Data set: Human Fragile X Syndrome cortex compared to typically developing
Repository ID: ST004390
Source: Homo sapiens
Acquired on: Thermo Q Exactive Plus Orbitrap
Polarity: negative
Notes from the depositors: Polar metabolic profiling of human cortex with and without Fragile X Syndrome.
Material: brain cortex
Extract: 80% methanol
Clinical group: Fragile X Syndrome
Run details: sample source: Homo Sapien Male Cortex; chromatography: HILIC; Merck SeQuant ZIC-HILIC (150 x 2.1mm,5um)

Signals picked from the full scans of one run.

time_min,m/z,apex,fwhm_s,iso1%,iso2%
2.99,161.046,1.0e5,16,-,-
2.99,184.062,9.6e4,13,-,-
2.99,135.030,9.6e4,16,-,-
2.99,120.019,8.8e4,13,-,-
2.99,152.045,8.5e4,12,-,-
2.99,165.077,8.5e4,22,-,-
2.99,164.082,8.2e4,16,-,-
2.99,225.089,8.2e4,13,19,-
2.99,158.046,7.7e4,16,-,-
2.99,164.046,7.6e4,26,-,-
2.99,160.062,7.4e4,14,-,-
2.99,158.071,7.3e4,12,-,-
2.99,212.094,7.2e4,13,-,-
2.99,191.093,7.1e4,17,-,-
2.99,127.050,6.8e4,42,-,-
2.99,158.081,6.1e4,30,-,-
2.99,196.062,6.1e4,16,-,-
2.99,139.050,6.0e4,12,-,-
2.99,188.057,5.8e4,13,-,-
2.99,162.078,5.8e4,17,-,-
2.99,151.061,5.7e4,12,-,-
2.99,176.082,5.6e4,13,-,-
2.99,98.035,5.6e4,10,-,-
2.99,237.089,5.4e4,13,-,-
2.99,178.061,5.3e4,14,-,-
2.99,146.054,4.9e4,14,-,-
2.99,117.020,4.7e4,10,-,-
2.99,230.104,4.5e4,5,-,-
2.99,149.968,4.4e4,12,-,-
2.99,211.073,4.4e4,12,-,-
2.99,117.045,4.4e4,10,-,-
2.99,255.100,4.4e4,13,-,-
2.99,177.041,4.4e4,16,-,-
2.99,201.089,4.3e4,10,-,-
2.99,169.051,4.3e4,14,-,-
2.99,84.027,4.2e4,9,-,-
2.99,104.024,4.2e4,10,-,-
2.99,239.105,4.2e4,24,-,-
2.99,193.072,4.1e4,10,-,-
2.99,158.054,4.1e4,20,-,-
2.99,115.029,4.0e4,14,-,-
2.99,241.084,3.9e4,14,-,-
2.99,621.295,3.9e4,12,91,-
2.99,94.040,3.7e4,13,-,-
2.99,172.070,3.5e4,12,-,-
2.99,84.008,3.3e4,112,-,-
2.99,106.044,3.2e4,9,-,-
2.99,229.084,3.2e4,16,-,-
2.99,170.046,3.0e4,6,-,-
2.99,149.035,3.0e4,10,-,-
3.02,135.019,3.4e4,10,-,-
3.02,113.047,3.2e4,9,-,-
3.02,71.012,3.1e4,43,-,-
3.02,614.537,3.5e4,6,-,-
3.04,83.049,1.3e5,22,-,-
3.04,621.546,4.4e4,12,-,-
3.04,162.957,3.3e4,9,-,-
3.06,114.055,2.4e5,100,-,-
3.06,146.071,1.7e5,16,-,-
3.06,142.050,1.2e5,55,-,-
3.06,146.035,1.1e5,16,-,-
3.06,133.040,1.0e5,17,-,-
3.06,119.060,9.0e4,13,-,-
3.06,183.067,9.0e4,17,-,-
3.06,216.089,9.0e4,16,-,-
3.06,200.093,8.6e4,12,-,-
3.06,201.077,7.8e4,16,-,-
3.06,214.073,6.3e4,7,-,-
3.06,140.045,5.9e4,12,-,-
3.06,159.030,5.8e4,10,-,-
3.06,132.019,4.8e4,14,-,-
3.06,204.088,4.8e4,14,-,-
3.06,147.030,4.8e4,14,-,-
3.06,199.062,4.6e4,12,-,-
3.06,155.035,4.5e4,10,-,-
3.06,122.071,4.0e4,40,-,-
3.06,232.084,3.7e4,6,-,-
3.06,162.030,3.7e4,10,-,-
3.06,223.073,3.5e4,7,-,-
3.06,257.115,3.5e4,13,-,-
3.06,215.093,3.3e4,10,-,-
3.06,218.104,3.2e4,12,-,-
3.06,203.057,3.2e4,14,-,-
3.06,205.073,3.2e4,10,-,-
3.06,197.082,3.1e4,26,-,-
3.09,144.044,2.6e5,36,-,-
3.09,265.120,1.3e5,51,-,-
3.09,199.073,5.6e4,10,-,-
3.09,131.090,3.9e4,91,-,-
3.09,158.035,3.9e4,12,-,-
3.09,179.057,3.5e4,10,-,-
3.09,137.071,3.1e4,12,-,-
3.11,156.995,1.3e5,17,-,-
3.11,203.049,9.2e4,48,-,-
3.11,235.109,7.4e4,75,7,-
3.11,203.001,3.8e4,17,-,-
3.11,204.913,3.5e4,49,-,-
3.11,130.050,3.4e4,20,-,-
3.11,135.044,3.3e4,14,-,-
3.11,166.065,3.1e4,35,-,-
3.14,169.061,5.4e4,43,-,-
3.14,168.049,5.0e4,120,-,-
3.14,189.038,4.3e4,16,-,-
3.16,709.352,4.0e4,6,-,-
3.16,467.161,4.0e4,84,-,-
3.18,93.016,3.7e4,142,-,-
3.21,260.023,3.9e4,17,-,-
3.21,158.081,3.6e4,25,-,-
3.21,126.091,3.3e4,22,-,-
3.23,137.023,7.4e4,17,-,-
3.23,170.081,6.4e4,58,-,-
3.23,153.991,6.3e4,133,-,-
3.23,124.039,3.3e4,87,-,-
3.23,188.939,3.3e4,19,-,-
3.26,247.076,9.8e4,48,-,-
3.26,772.434,3.5e4,12,-,-
3.28,258.921,5.9e4,71,-,-
3.30,176.038,1.1e5,40,-,-
3.30,279.135,5.9e4,61,-,-
3.30,154.946,5.5e4,41,-,-
3.31,221.093,1.3e5,55,-,-
3.33,163.062,3.0e5,20,-,-
3.33,123.055,2.9e5,20,-,-
3.33,107.024,2.4e5,19,-,-
3.33,138.066,1.8e5,15,-,-
3.33,108.019,1.8e5,38,-,-
3.33,173.082,1.8e5,62,-,-
3.33,111.019,1.7e5,71,-,-
3.33,149.046,1.6e5,20,-,-
3.33,114.018,1.5e5,19,-,-
3.33,177.077,1.4e5,20,-,-
3.33,99.019,1.3e5,6,-,-
3.33,134.071,1.3e5,15,-,-
3.33,202.073,1.2e5,20,-,-
3.33,161.082,1.2e5,16,-,-
3.33,111.055,1.1e5,10,-,-
3.33,116.024,1.1e5,20,-,-
3.33,165.077,9.5e4,16,-,-
3.33,135.055,9.4e4,16,-,-
3.33,164.046,9.0e4,19,-,-
3.33,123.019,8.5e4,38,-,-
3.33,156.056,8.2e4,22,-,-
3.33,174.078,8.2e4,16,-,-
3.33,135.066,8.1e4,15,-,-
3.33,150.030,7.7e4,15,-,-
3.33,203.093,7.5e4,20,-,-
3.33,97.039,7.3e4,13,-,-
3.33,166.061,7.2e4,15,-,-
3.33,110.043,7.2e4,9,-,-
3.33,198.954,6.6e4,115,-,-
3.33,138.030,6.6e4,15,-,-
3.33,139.050,6.5e4,22,-,-
3.33,113.034,6.5e4,29,-,-
3.33,100.039,6.4e4,39,-,-
3.33,96.008,6.1e4,39,-,-
3.33,200.057,5.9e4,19,-,-
3.33,94.003,5.4e4,9,-,-
3.33,110.023,5.1e4,38,-,-
3.33,162.030,5.1e4,9,-,-
3.33,135.019,4.9e4,7,-,-
3.33,98.035,4.8e4,7,-,-
3.33,204.088,4.8e4,7,-,-
3.33,248.079,4.7e4,36,-,-
3.33,224.094,4.7e4,3,-,-
3.33,199.062,4.4e4,9,-,-
3.33,179.056,4.4e4,12,-,-
3.33,176.057,4.4e4,7,-,-
3.33,104.024,4.1e4,7,-,-
3.33,126.018,4.1e4,9,-,-
3.33,122.071,4.1e4,7,-,-
3.33,148.062,4.1e4,7,-,-
3.33,94.040,3.8e4,10,-,-
3.33,135.044,3.8e4,6,-,-
3.33,125.071,3.7e4,33,-,-
3.33,201.089,3.6e4,7,-,-
3.33,153.029,3.1e4,9,-,-
3.33,95.060,2.9e4,19,-,-
3.35,188.002,5.7e4,15,-,-
3.38,150.055,4.6e4,49,-,-
3.40,81.044,2.0e5,26,-,-
3.40,173.046,1.4e5,45,-,-
3.40,160.051,1.4e5,20,-,-
3.40,210.078,1.3e5,22,-,-
3.40,119.024,1.2e5,16,-,-
3.40,225.089,1.1e5,10,-,-
3.40,158.046,9.3e4,15,-,-
3.40,228.089,6.7e4,3,-,-
3.40,147.030,6.1e4,16,-,-
3.40,158.035,5.6e4,15,-,-
3.40,227.104,5.5e4,15,-,-
3.40,151.061,5.5e4,7,-,-
3.40,199.073,5.4e4,15,-,-
3.40,176.082,5.3e4,20,-,-
3.40,252.100,4.9e4,4,-,-
3.40,203.057,4.6e4,7,-,-
3.40,117.045,4.3e4,19,-,-
3.40,226.073,3.8e4,6,-,-
3.40,93.044,3.7e4,6,-,-
3.40,116.034,3.6e4,16,-,-
3.40,226.109,3.2e4,27,-,-
